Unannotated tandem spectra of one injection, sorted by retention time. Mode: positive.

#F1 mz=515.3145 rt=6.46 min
86.099 6
104.108 40
105.112 2
146.983 20
184.074 3
313.276 22
314.278 3
415.225 2
459.249 100
460.253 14
478.330 7
479.331 3
485.780 3
515.313 4

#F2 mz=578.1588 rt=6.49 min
86.099 18
104.109 87
146.981 10
158.040 12
167.046 17
180.962 16
184.075 42
198.970 11
216.981 14
240.105 16
258.044 10
277.160 13
313.268 16
437.191 21
440.194 11
449.201 16
459.246 100
460.246 20
475.216 12
478.256 36
482.736 12
496.269 15
518.322 57
519.319 15
575.331 11

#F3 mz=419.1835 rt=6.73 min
146.982 7
203.050 3
221.057 5
283.266 4
285.109 7
321.145 13
331.213 4
341.179 4
359.190 3
416.309 5
419.185 100

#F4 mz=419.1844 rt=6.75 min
146.982 8
221.055 7
283.265 5
285.112 11
321.148 14
341.181 6
359.189 5
416.308 4
419.184 100

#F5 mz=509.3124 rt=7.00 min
155.011 4
339.294 6
367.324 4
463.266 3
507.301 25
509.315 100

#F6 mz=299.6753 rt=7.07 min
86.099 11
104.108 64
112.993 42
118.922 10
125.001 43
131.005 13
136.933 44
149.014 20
154.942 41
162.950 19
163.014 9
167.024 9
172.953 26
184.074 100
190.965 48
192.961 9
198.972 25
210.972 11
216.981 35
224.106 12
228.978 12
246.992 12

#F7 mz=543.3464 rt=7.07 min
86.097 4
104.108 34
146.984 17
184.075 3
341.308 20
342.308 3
443.258 2
487.203 3
487.281 100
488.282 18
506.361 4
543.348 3

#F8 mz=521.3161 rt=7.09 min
86.098 4
104.108 23
125.001 5
184.075 100
185.079 4
258.112 3
341.306 5
506.362 5

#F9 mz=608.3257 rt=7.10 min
86.097 4
104.107 37
184.076 36
216.980 8
341.302 4
465.227 9
487.279 9
488.283 11
495.245 5
503.252 6
506.294 12
546.354 8
547.367 7
562.318 10
563.329 4
605.425 100
606.429 39
608.327 9

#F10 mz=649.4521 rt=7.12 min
104.109 2
184.075 17
646.421 2
647.203 4
647.399 2
649.452 100

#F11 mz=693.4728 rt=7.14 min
184.075 35
550.496 3
693.479 100

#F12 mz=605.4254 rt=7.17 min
104.108 2
184.075 12
342.318 2
605.425 100

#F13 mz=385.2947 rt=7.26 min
143.088 7
385.295 100

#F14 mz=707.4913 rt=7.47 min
184.076 19
340.297 2
628.260 2
707.493 100

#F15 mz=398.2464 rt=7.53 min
116.972 2
163.017 4
171.119 1
184.075 2
331.217 2
337.203 4
338.207 1
339.219 2
396.231 1
398.247 100

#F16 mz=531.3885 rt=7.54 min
102.094 2
311.296 15
312.302 2
408.344 1
531.387 100

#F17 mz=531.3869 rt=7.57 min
102.092 2
311.296 17
312.299 4
313.306 1
408.347 2
531.388 100

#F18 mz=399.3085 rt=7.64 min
115.966 2
175.020 2
217.106 2
231.083 3
311.295 8
312.302 2
337.211 3
339.217 2
399.309 100

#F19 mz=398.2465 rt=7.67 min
125.001 8
159.121 8
163.016 6
175.015 9
184.077 9
303.185 9
311.298 28
337.205 16
398.247 100

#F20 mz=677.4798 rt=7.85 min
184.075 19
185.079 2
677.479 100

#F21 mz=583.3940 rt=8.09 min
184.890 2
519.260 2
583.394 100

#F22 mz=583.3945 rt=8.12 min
184.076 3
505.329 2
583.393 100

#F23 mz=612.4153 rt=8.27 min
175.135 3
184.073 3
255.234 24
256.234 6
283.264 24
284.270 4
612.416 100

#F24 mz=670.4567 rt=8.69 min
184.077 3
184.891 3
283.265 38
284.273 6
311.298 39
312.299 11
622.026 5
623.042 3
667.415 6
668.624 23
670.457 100

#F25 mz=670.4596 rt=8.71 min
184.074 2
283.265 31
284.268 8
311.259 4
311.298 27
312.297 5
622.028 3
667.407 4
668.620 9
670.455 100

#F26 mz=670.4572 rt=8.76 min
117.092 2
184.077 1
283.264 17
284.270 4
311.259 3
311.296 16
312.299 3
622.030 4
668.617 7
670.458 100

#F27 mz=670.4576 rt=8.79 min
117.093 2
158.965 2
226.950 2
283.265 26
284.267 6
311.296 22
312.298 4
389.246 2
429.286 2
447.288 1
622.031 3
668.618 8
670.457 100

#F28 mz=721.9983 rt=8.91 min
93.070 3
95.087 4
97.067 4
107.087 5
119.086 6
133.102 4
143.087 4
164.007 3
171.117 5
184.075 100
185.077 3
203.184 4
266.285 7
269.230 4
279.272 11
280.275 3
330.280 5
361.275 92
362.278 18
364.265 13
542.487 5
543.494 3
583.506 12
666.479 4
667.483 2
681.482 4
719.473 2
721.990 25

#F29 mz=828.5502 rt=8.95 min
86.098 19
125.000 3
146.983 100
164.994 8
184.075 100
185.079 5
208.001 3
441.239 3
513.239 4
623.502 20
624.510 9
625.517 5
627.530 7
628.542 2
645.487 90
646.490 47
647.494 16
648.508 6
649.520 24
650.523 6
769.476 73
770.482 39
771.493 17
772.492 5
773.508 17
774.509 5
825.557 2
828.551 90

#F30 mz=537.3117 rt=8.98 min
497.282 1
537.311 100

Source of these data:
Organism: Mus musculus
Instrument: impact
Preparation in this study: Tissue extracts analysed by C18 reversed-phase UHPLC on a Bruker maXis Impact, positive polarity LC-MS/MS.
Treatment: Trichomonas colonization
Material: cervix
Method: C18 RP-UHPLC positive maXis Impact
